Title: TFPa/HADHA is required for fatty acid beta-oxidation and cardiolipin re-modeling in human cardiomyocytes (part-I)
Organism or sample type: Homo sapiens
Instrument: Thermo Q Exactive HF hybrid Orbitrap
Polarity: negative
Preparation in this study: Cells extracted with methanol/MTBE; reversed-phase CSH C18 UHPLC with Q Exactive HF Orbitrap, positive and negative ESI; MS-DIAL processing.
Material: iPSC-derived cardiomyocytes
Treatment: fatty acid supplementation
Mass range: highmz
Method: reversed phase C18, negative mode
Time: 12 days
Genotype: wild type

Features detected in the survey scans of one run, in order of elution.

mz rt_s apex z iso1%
1475.0662 330 2.5e4 - -
1520.0984 330 1.9e4 - -
1574.1334 330 1.0e5 - -
1672.1733 330 5.2e4 1 96
1521.1531 330 2.7e4 - -
1663.2089 330 2.6e4 - -
1368.1023 330 2.2e4 1 97
1543.1220 331 1.8e4 - -
1466.0534 331 6.4e4 1 90
1599.1624 331 5.1e4 - -
1518.1167 331 3.8e4 1 90
1487.1131 331 3.7e4 - -
1688.1990 331 3.0e4 1 58
1583.1500 331 2.6e4 - -
1596.1165 331 2.4e4 1 83
1459.0641 331 2.3e4 - -
1275.8299 331 2.2e4 1 73
1464.0377 331 1.7e4 1 97
1575.1370 331 9.2e4 - -
1452.1304 331 4.4e4 1 102
1449.1380 331 4.0e4 1 66
1363.0602 331 1.9e4 - -
1494.0800 331 1.9e4 - -
1612.1908 331 8.9e4 1 89
1624.1818 331 8.6e4 1 94
1249.8153 331 7.9e4 1 87
1608.1696 331 6.9e4 - -
1570.1012 331 4.4e4 1 113
1497.1124 331 3.5e4 - -
1707.2024 331 1.7e4 1 107
1715.1993 332 2.4e4 - -
1684.1743 332 2.1e4 - -
1454.0559 332 1.2e5 1 102
1698.1879 332 7.4e4 1 109
1713.2082 332 6.5e4 - -
1531.1376 332 3.3e4 - -
1620.2089 332 3.1e4 - -
1572.2110 332 2.3e4 1 108
1463.0726 332 2.1e4 - -
1468.0732 332 7.9e4 1 78
1538.1409 332 6.6e4 1 41
1464.1301 332 3.2e4 1 99
1644.2108 332 2.9e4 - -
1329.9252 332 1.7e4 1 101
1658.2254 333 6.7e4 1 38
1665.2232 333 1.8e4 - -
1280.0569 333 9.4e4 1 105
1563.1499 333 5.6e4 - -
1620.1093 333 4.9e4 1 97
1498.1318 333 3.1e4 1 60
1490.0609 333 3.1e4 - -
1710.1189 333 2.4e4 1 61
1336.0757 333 2.3e4 1 97
1301.0586 333 2.2e4 1 30
1546.1104 333 2.2e4 - -
1404.9664 333 2.1e4 - -
1594.1338 333 2.0e4 1 75
1482.0784 333 1.9e4 - -
1551.8937 334 2.9e4 - -
1552.3677 334 2.6e4 - -
1337.8921 334 2.5e4 - -
1341.8253 334 6.6e4 1 76
1531.0974 334 6.0e4 - -
1381.9431 334 3.8e4 - -
1290.8799 334 3.4e4 - -
1462.0710 334 3.2e4 - -
1441.0283 334 2.9e4 - -
1451.9811 334 1.7e4 - -
1220.7800 334 1.6e4 1 37
1413.0781 335 1.2e5 1 99
1281.8135 335 1.1e5 1 78
1533.8513 335 9.8e4 1 94
1535.2748 335 5.4e4 - -
1609.1278 335 5.4e4 1 155
1211.7505 335 5.1e4 1 81
1265.8550 335 5.1e4 1 83
1534.3851 335 3.8e4 1 99
1367.8414 335 3.7e4 1 92
1480.0755 335 2.9e4 1 115
1660.1541 335 2.6e4 1 94
1338.8961 335 2.4e4 - -
1362.9165 335 2.3e4 - -
1314.0716 335 2.2e4 - -
1303.0660 335 9.7e4 - -
1491.0516 335 5.8e4 - -
1356.0812 335 3.2e4 1 99
1291.8828 335 3.0e4 1 74
1534.3176 336 1.0e5 1 81
1379.9313 336 5.8e4 1 109
1632.0495 336 4.6e4 1 81
1444.0370 336 2.8e4 - -
1405.9661 336 2.4e4 - -
1315.0740 336 2.1e4 1 30
1307.8187 336 7.4e4 1 76
1327.8092 336 2.2e4 - -
1515.1131 337 5.2e4 - -
1595.2134 337 3.9e4 1 82
1541.1274 337 2.5e4 - -
1613.1584 337 2.0e4 - -
1638.0638 337 2.2e4 1 90
